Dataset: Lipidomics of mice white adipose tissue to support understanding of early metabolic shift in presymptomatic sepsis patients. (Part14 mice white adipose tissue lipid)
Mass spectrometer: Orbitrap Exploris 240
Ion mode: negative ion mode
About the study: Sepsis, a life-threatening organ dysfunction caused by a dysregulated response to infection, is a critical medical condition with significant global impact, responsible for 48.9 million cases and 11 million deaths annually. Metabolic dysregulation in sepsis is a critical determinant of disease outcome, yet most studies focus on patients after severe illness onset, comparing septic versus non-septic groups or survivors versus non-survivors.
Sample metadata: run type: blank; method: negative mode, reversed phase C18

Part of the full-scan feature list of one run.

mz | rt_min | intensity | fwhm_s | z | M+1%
731.066 | 3.16 | 6.4e5 | 4 | 1 | 59
248.900 | 3.16 | 2.1e5 | 6 | - | -
821.115 | 3.16 | 1.9e5 | 5 | 1 | 74
638.198 | 3.16 | 1.8e5 | 6 | - | -
716.142 | 3.16 | 1.6e5 | 5 | - | -
803.106 | 3.16 | 1.5e5 | 5 | 1 | 66
720.103 | 3.16 | 1.5e5 | 5 | - | -
226.966 | 3.16 | 1.2e5 | 8 | - | -
249.978 | 3.17 | 5.8e5 | 7 | - | -
584.139 | 3.17 | 5.3e5 | 8 | - | -
299.026 | 3.17 | 4.5e5 | 5 | - | -
371.065 | 3.17 | 4.1e5 | 7 | 1 | 28
523.252 | 3.17 | 2.3e5 | 7 | 1 | 39
462.116 | 3.17 | 1.9e5 | 7 | - | -
571.214 | 3.17 | 1.8e5 | 7 | 1 | 30
625.166 | 3.17 | 1.8e5 | 4 | 1 | 57
857.462 | 3.17 | 1.7e5 | 3 | - | -
231.932 | 3.17 | 1.7e5 | 5 | - | -
514.224 | 3.17 | 1.4e5 | 4 | - | -
343.994 | 3.17 | 1.4e5 | 7 | - | -
491.359 | 3.17 | 1.2e5 | 7 | - | -
581.049 | 3.17 | 1.2e5 | 6 | 1 | 45
881.084 | 3.17 | 1.2e5 | 3 | - | -
492.194 | 3.19 | 1.2e6 | 4 | 1 | 28
597.079 | 3.19 | 5.8e5 | 3 | 1 | 49
859.459 | 3.19 | 2.3e5 | 3 | 1 | 59
519.104 | 3.19 | 2.2e5 | 3 | 1 | 40
560.182 | 3.19 | 1.9e5 | 3 | - | -
777.071 | 3.19 | 1.3e5 | 5 | - | -
669.120 | 3.19 | 1.1e5 | 4 | - | -
522.136 | 3.20 | 1.2e6 | 3 | 1 | 16
486.159 | 3.20 | 5.8e5 | 3 | 1 | 26
480.170 | 3.20 | 3.8e5 | 4 | - | -
541.149 | 3.20 | 2.9e5 | 3 | 1 | 23
516.147 | 3.20 | 2.4e5 | 3 | - | -
631.078 | 3.20 | 2.3e5 | 3 | - | -
239.949 | 3.20 | 2.0e5 | 5 | - | -
505.172 | 3.20 | 2.0e5 | 3 | - | -
225.897 | 3.20 | 1.7e5 | 34 | - | -
816.021 | 3.20 | 1.7e5 | 5 | 1 | 74
632.079 | 3.20 | 1.6e5 | 3 | - | -
649.129 | 3.20 | 1.5e5 | 3 | - | -
707.076 | 3.20 | 1.4e5 | 3 | - | -
545.272 | 3.20 | 1.1e5 | 3 | - | -
785.092 | 3.21 | 3.8e5 | 3 | 1 | 67
757.075 | 3.21 | 3.5e5 | 3 | 1 | 72
493.242 | 3.21 | 2.8e5 | 16 | 1 | 35
645.131 | 3.21 | 1.6e5 | 8 | - | -
229.921 | 3.21 | 1.6e5 | 5 | - | -
633.075 | 3.21 | 1.5e5 | 3 | - | -
805.992 | 3.21 | 1.2e5 | 3 | - | -
504.134 | 3.21 | 1.2e5 | 3 | - | -
746.046 | 3.22 | 6.9e5 | 2 | - | -
754.076 | 3.22 | 5.0e5 | 4 | 1 | 62
729.997 | 3.22 | 2.0e5 | 7 | - | -
229.874 | 3.22 | 1.4e5 | 4 | - | -
261.892 | 3.22 | 1.2e5 | 3 | - | -
263.889 | 3.22 | 1.1e5 | 3 | - | -
676.029 | 3.23 | 1.0e6 | 4 | 1 | 39
694.089 | 3.23 | 5.4e5 | 2 | - | -
698.112 | 3.23 | 1.9e5 | 6 | - | -
716.035 | 3.23 | 1.2e5 | 6 | - | -
294.885 | 3.23 | 1.1e5 | 33 | - | -
1224.272 | 3.24 | 4.1e5 | 3 | 1 | 94
463.095 | 3.24 | 3.7e5 | 5 | 1 | 33
699.108 | 3.24 | 3.5e5 | 3 | 1 | 66
706.008 | 3.24 | 2.5e5 | 5 | - | -
697.108 | 3.24 | 1.9e5 | 4 | - | -
594.122 | 3.24 | 1.9e5 | 3 | - | -
589.070 | 3.24 | 1.5e5 | 3 | - | -
639.130 | 3.24 | 1.1e5 | 5 | - | -
567.088 | 3.25 | 7.0e5 | 4 | 1 | 55
593.122 | 3.25 | 2.8e5 | 5 | - | -
585.137 | 3.25 | 2.4e5 | 8 | - | -
227.496 | 3.25 | 1.3e5 | 5 | - | -
638.834 | 3.25 | 1.1e5 | 20 | - | -
203.087 | 3.26 | 9.0e5 | 4 | - | -
598.130 | 3.26 | 8.6e5 | 4 | 1 | 42
1200.191 | 3.26 | 5.8e5 | 4 | 1 | 107
720.010 | 3.26 | 5.3e5 | 5 | 1 | 43
203.074 | 3.26 | 3.8e5 | 4 | - | -
491.090 | 3.26 | 3.4e5 | 3 | - | -
623.109 | 3.26 | 3.0e5 | 4 | - | -
719.091 | 3.26 | 2.9e5 | 3 | - | -
626.031 | 3.26 | 2.1e5 | 3 | - | -
624.109 | 3.26 | 2.0e5 | 4 | - | -
512.166 | 3.26 | 1.7e5 | 15 | - | -
689.016 | 3.26 | 1.4e5 | 4 | - | -
433.871 | 3.26 | 1.1e5 | 8 | - | -
649.131 | 3.27 | 7.8e5 | 3 | - | -
678.061 | 3.27 | 7.0e5 | 3 | 1 | 38
607.137 | 3.27 | 6.9e5 | 4 | 1 | 50
683.007 | 3.27 | 6.8e5 | 4 | 1 | 49
693.034 | 3.27 | 6.2e5 | 4 | 1 | 61
658.004 | 3.27 | 5.5e5 | 4 | 1 | 63
730.039 | 3.27 | 5.4e5 | 4 | 1 | 34
748.045 | 3.27 | 5.1e5 | 4 | 1 | 48
625.105 | 3.27 | 3.3e5 | 3 | - | -
694.110 | 3.27 | 3.0e5 | 3 | - | -
625.031 | 3.27 | 3.0e5 | 4 | - | -
687.018 | 3.27 | 2.7e5 | 3 | - | -
697.046 | 3.27 | 2.7e5 | 5 | - | -
695.110 | 3.27 | 2.2e5 | 3 | - | -
697.973 | 3.27 | 2.2e5 | 5 | 1 | 45
695.976 | 3.27 | 2.1e5 | 5 | - | -
627.028 | 3.27 | 1.8e5 | 5 | - | -
201.071 | 3.27 | 1.8e5 | 5 | - | -
849.058 | 3.27 | 1.8e5 | 6 | - | -
365.884 | 3.27 | 1.7e5 | 24 | - | -
352.853 | 3.27 | 1.4e5 | 8 | - | -
829.134 | 3.27 | 1.3e5 | 3 | - | -
740.016 | 3.28 | 2.5e5 | 3 | 1 | 45
850.056 | 3.28 | 2.1e5 | 3 | 1 | 68
848.058 | 3.28 | 1.7e5 | 5 | - | -
858.090 | 3.28 | 1.3e5 | 7 | - | -
754.076 | 3.29 | 5.3e5 | 5 | - | -
1198.207 | 3.29 | 2.0e5 | 5 | 1 | 105
739.014 | 3.30 | 2.8e5 | 3 | - | -
773.989 | 3.30 | 1.2e5 | 4 | - | -
769.996 | 3.30 | 1.2e5 | 4 | - | -
880.011 | 3.30 | 1.2e5 | 3 | - | -
231.917 | 3.32 | 1.2e5 | 8 | - | -
219.845 | 3.34 | 5.4e5 | 10 | - | -
731.066 | 3.34 | 3.7e5 | 4 | - | -
732.065 | 3.34 | 2.9e5 | 3 | 1 | 63
956.010 | 3.34 | 2.8e5 | 4 | 1 | 77
935.109 | 3.34 | 2.3e5 | 5 | 1 | 76
229.920 | 3.34 | 2.1e5 | 8 | - | -
217.866 | 3.34 | 2.1e5 | 16 | - | -
947.979 | 3.34 | 2.0e5 | 4 | 1 | 58
938.086 | 3.34 | 1.8e5 | 4 | 1 | 80
945.980 | 3.34 | 1.8e5 | 4 | 1 | 69
229.874 | 3.34 | 1.4e5 | 9 | - | -
966.039 | 3.34 | 1.4e5 | 3 | 1 | 75
717.105 | 3.35 | 7.2e5 | 3 | 1 | 57
797.961 | 3.35 | 7.1e5 | 3 | 1 | 51
785.092 | 3.35 | 4.5e5 | 3 | 1 | 58
697.108 | 3.35 | 1.8e5 | 5 | - | -
502.137 | 3.35 | 1.8e5 | 31 | - | -
708.002 | 3.35 | 1.7e5 | 4 | 1 | 42
821.115 | 3.35 | 1.6e5 | 5 | 1 | 68
707.075 | 3.35 | 1.6e5 | 4 | 1 | 63
841.969 | 3.35 | 1.4e5 | 3 | 1 | 61
757.075 | 3.35 | 1.3e5 | 5 | 1 | 60
494.106 | 3.35 | 1.1e5 | 8 | 1 | 31
795.963 | 3.36 | 6.2e5 | 3 | 1 | 70
787.064 | 3.36 | 5.4e5 | 3 | 1 | 56
805.992 | 3.36 | 5.0e5 | 3 | 1 | 71
671.099 | 3.36 | 4.8e5 | 4 | 1 | 60
210.950 | 3.36 | 3.9e5 | 32 | - | -
341.049 | 3.36 | 2.3e5 | 15 | - | -
833.938 | 3.36 | 1.5e5 | 4 | 1 | 62
689.974 | 3.36 | 1.5e5 | 7 | 1 | 59
816.019 | 3.36 | 1.4e5 | 3 | 1 | 79
833.073 | 3.36 | 1.4e5 | 3 | 1 | 62
255.822 | 3.36 | 1.3e5 | 9 | - | -
681.081 | 3.36 | 1.1e5 | 5 | - | -
205.840 | 3.38 | 4.5e5 | 10 | - | -
263.889 | 3.38 | 1.1e5 | 9 | - | -
256.955 | 3.39 | 3.7e5 | 17 | - | -
261.892 | 3.39 | 1.7e5 | 9 | - | -
239.949 | 3.40 | 1.3e5 | 9 | - | -
630.007 | 3.42 | 8.8e5 | 3 | 1 | 47
640.036 | 3.42 | 6.9e5 | 3 | 1 | 53
650.065 | 3.42 | 2.0e5 | 3 | - | -
303.939 | 3.42 | 1.3e5 | 9 | - | -
219.892 | 3.42 | 1.2e5 | 9 | - | -
492.109 | 3.42 | 1.1e5 | 7 | 1 | 36
621.111 | 3.43 | 1.0e6 | 3 | 1 | 48
621.975 | 3.43 | 2.2e5 | 3 | - | -
619.978 | 3.43 | 1.7e5 | 3 | - | -
623.973 | 3.43 | 1.1e5 | 3 | - | -
754.076 | 3.44 | 6.4e5 | 3 | 1 | 66
645.130 | 3.44 | 2.5e5 | 5 | 1 | 42
489.828 | 3.44 | 1.8e5 | 9 | - | -
203.087 | 3.45 | 8.0e5 | 4 | - | -
297.047 | 3.45 | 4.8e5 | 4 | - | -
203.074 | 3.45 | 3.3e5 | 4 | - | -
770.107 | 3.45 | 3.2e5 | 5 | - | -
744.140 | 3.45 | 3.0e5 | 3 | - | -
795.088 | 3.45 | 2.3e5 | 5 | 1 | 70
771.975 | 3.45 | 2.2e5 | 6 | - | -
670.116 | 3.45 | 2.1e5 | 4 | - | -
642.107 | 3.45 | 2.0e5 | 5 | - | -
373.045 | 3.45 | 2.0e5 | 4 | - | -
956.261 | 3.45 | 1.7e5 | 5 | - | -
741.152 | 3.45 | 1.6e5 | 4 | - | -
593.122 | 3.46 | 9.1e5 | 4 | 1 | 60
759.004 | 3.46 | 7.9e5 | 5 | 1 | 65
589.070 | 3.46 | 6.6e5 | 4 | 1 | 51
1224.270 | 3.46 | 4.3e5 | 3 | - | -
1275.200 | 3.46 | 4.1e5 | 3 | - | -
639.128 | 3.46 | 3.9e5 | 3 | - | -
824.042 | 3.46 | 3.7e5 | 5 | 1 | 52
796.009 | 3.46 | 3.5e5 | 4 | 1 | 46
701.026 | 3.46 | 3.5e5 | 3 | 1 | 69
640.128 | 3.46 | 3.1e5 | 3 | - | -
743.141 | 3.46 | 3.0e5 | 4 | - | -
683.134 | 3.46 | 2.9e5 | 4 | 1 | 65
699.107 | 3.46 | 2.9e5 | 5 | 1 | 59
